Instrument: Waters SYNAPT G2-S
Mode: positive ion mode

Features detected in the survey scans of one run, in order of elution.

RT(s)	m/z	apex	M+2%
559	594.457	3.7e3	-
559	309.279	3.4e3	-
559	468.389	3.1e3	-
559	325.271	2.6e3	-
559	577.429	2.5e3	-
559	151.097	2.3e3	-
559	703.440	2.3e3	-
559	571.359	2.2e3	-
559	424.363	1.7e3	-
559	533.404	1.7e3	-
559	385.270	1.6e3	-
559	665.483	1.6e3	-
559	687.468	1.4e3	-
559	732.499	9.1e2	-
559	489.317	8.8e2	-
559	195.123	7.6e2	-
559	731.489	7.4e2	-
559	575.284	7.4e2	-
559	445.291	7.0e2	-
559	577.333	5.7e2	-
559	533.344	5.6e2	-
559	371.104	5.5e2	-
559	798.556	5.1e2	-
559	512.370	4.9e2	-
559	365.135	4.3e2	-
559	733.543	4.0e2	-
561	599.412	3.5e3	-
561	659.412	3.2e3	12
561	577.433	3.2e3	-
561	615.387	2.8e3	-
561	643.439	2.7e3	-
561	621.456	2.5e3	-
561	600.429	2.4e3	-
561	660.414	1.3e3	-
561	445.223	1.0e3	-
561	451.363	1.0e3	-
561	645.460	9.9e2	-
561	473.346	6.8e2	-
561	429.318	6.8e2	-
561	495.352	6.7e2	-
561	695.591	4.9e2	-
561	838.665	4.8e2	-
561	457.327	4.4e2	-
561	499.153	4.2e2	-
562	483.178	1.1e3	-
562	355.132	9.9e2	-
562	467.205	9.4e2	-
562	339.157	9.3e2	-
562	473.303	6.6e2	-
562	198.991	4.6e2	-
562	822.742	4.4e2	-
563	638.390	4.1e2	-
564	425.409	1.7e3	-
564	551.630	1.2e3	-
564	326.378	5.6e2	-
564	469.348	5.5e2	-
564	738.578	4.9e2	-
564	705.510	4.7e2	-
565	368.425	6.8e3	-
565	904.691	1.3e3	-
565	795.639	5.5e2	-
565	794.639	4.1e2	-
566	355.285	2.6e3	-
566	544.456	2.4e3	-
566	327.253	2.1e3	-
566	516.425	1.8e3	-
566	810.753	1.4e3	-
566	822.752	1.3e3	-
566	808.736	1.2e3	-
566	670.507	1.1e3	-
566	836.769	1.0e3	-
566	796.731	1.0e3	-
566	818.605	1.0e3	-
566	660.465	9.1e2	-
566	794.595	8.5e2	-
566	551.499	7.6e2	-
566	827.707	7.3e2	-
566	870.740	7.1e2	-
566	503.206	7.0e2	-
566	706.581	6.6e2	-
566	849.770	6.5e2	-
566	171.149	6.5e2	-
566	857.701	6.4e2	-
566	740.676	6.4e2	-
566	841.670	6.4e2	-
566	815.712	6.2e2	-
566	827.649	5.9e2	-
566	735.511	5.8e2	-
566	818.354	5.5e2	-
566	841.724	5.2e2	-
566	806.722	5.2e2	-
566	714.581	5.1e2	-
566	747.558	5.0e2	-
566	733.508	4.9e2	-
566	787.675	4.8e2	-
566	658.515	4.7e2	-
566	656.582	4.6e2	-
566	775.620	4.4e2	-
566	677.507	4.2e2	-
566	507.326	4.1e2	-
566	379.195	4.0e2	-
567	549.412	1.5e3	-
567	395.206	7.9e2	-
567	831.686	7.3e2	-
567	313.274	7.2e2	-
567	133.065	6.6e2	-
567	801.691	6.2e2	-
567	539.377	6.0e2	-
567	789.637	5.2e2	-
567	536.612	5.1e2	-
567	403.110	4.9e2	-
567	494.355	4.4e2	-
567	919.699	4.3e2	-
568	371.162	8.2e2	-
568	705.504	7.9e2	-
568	831.674	6.9e2	-
568	803.655	5.9e2	-
568	799.677	5.2e2	-
568	823.315	4.9e2	-
568	813.694	4.7e2	-
568	853.719	4.6e2	-
568	812.578	4.4e2	-
569	283.263	1.7e3	-
569	818.623	1.4e3	-
569	465.318	9.9e2	-
569	719.534	8.7e2	-
569	750.608	7.9e2	-
569	387.136	7.0e2	-
569	594.459	5.7e2	-
569	869.697	5.4e2	-
569	689.531	5.4e2	-
569	479.336	4.8e2	-
569	775.586	4.6e2	-
569	815.579	4.3e2	-
569	187.126	4.1e2	-
569	537.491	4.0e2	-
570	551.635	1.0e3	-
570	481.293	1.0e3	-
570	730.557	8.0e2	-
570	724.519	7.4e2	-
570	732.597	7.0e2	-
570	744.553	5.3e2	-
572	686.539	2.6e3	-
572	730.570	1.9e3	-
572	776.622	1.6e3	-
572	600.431	1.5e3	-
572	731.571	9.4e2	-
572	797.553	6.9e2	-
572	680.493	5.7e2	-
572	795.608	5.2e2	-
572	813.595	4.2e2	-
573	642.515	3.4e3	-
573	284.295	1.9e3	-
573	714.589	6.5e2	-
573	738.570	5.7e2	-
573	781.583	4.3e2	-
574	598.628	4.9e3	10
574	598.488	4.4e3	-
574	755.529	8.6e2	-
574	732.501	7.4e2	-
574	486.503	7.3e2	-
574	556.445	5.5e2	-
574	663.457	4.6e2	-
575	554.462	4.3e3	-
575	733.515	1.6e3	-
575	711.504	1.5e3	-
575	439.424	6.7e2	-
575	414.429	4.5e2	-
575	734.531	4.0e2	-
576	510.436	3.7e3	-
576	689.489	3.0e3	-
576	466.410	2.0e3	-
576	385.234	1.6e3	-
576	962.736	1.0e3	-
576	439.426	7.7e2	-
576	814.595	7.2e2	-
576	401.210	6.3e2	-
576	509.329	4.3e2	-
576	621.357	4.2e2	-
577	667.478	4.6e3	-
577	405.357	3.0e3	-
577	399.286	9.5e2	-
577	383.313	9.1e2	-
577	339.287	8.9e2	-
577	556.439	5.2e2	-
577	737.552	4.9e2	-
577	482.373	4.0e2	-
577	715.589	4.0e2	-
578	645.463	6.5e3	-
578	811.587	5.5e2	-
578	832.685	4.6e2	-
578	843.664	4.3e2	-
579	623.955	5.0e3	-
580	601.437	7.9e3	-
580	407.337	4.4e2	-
580	732.593	4.3e2	-
580	686.544	4.0e2	-
581	392.314	9.4e2	-
582	513.386	7.5e3	-
582	423.323	1.6e3	-
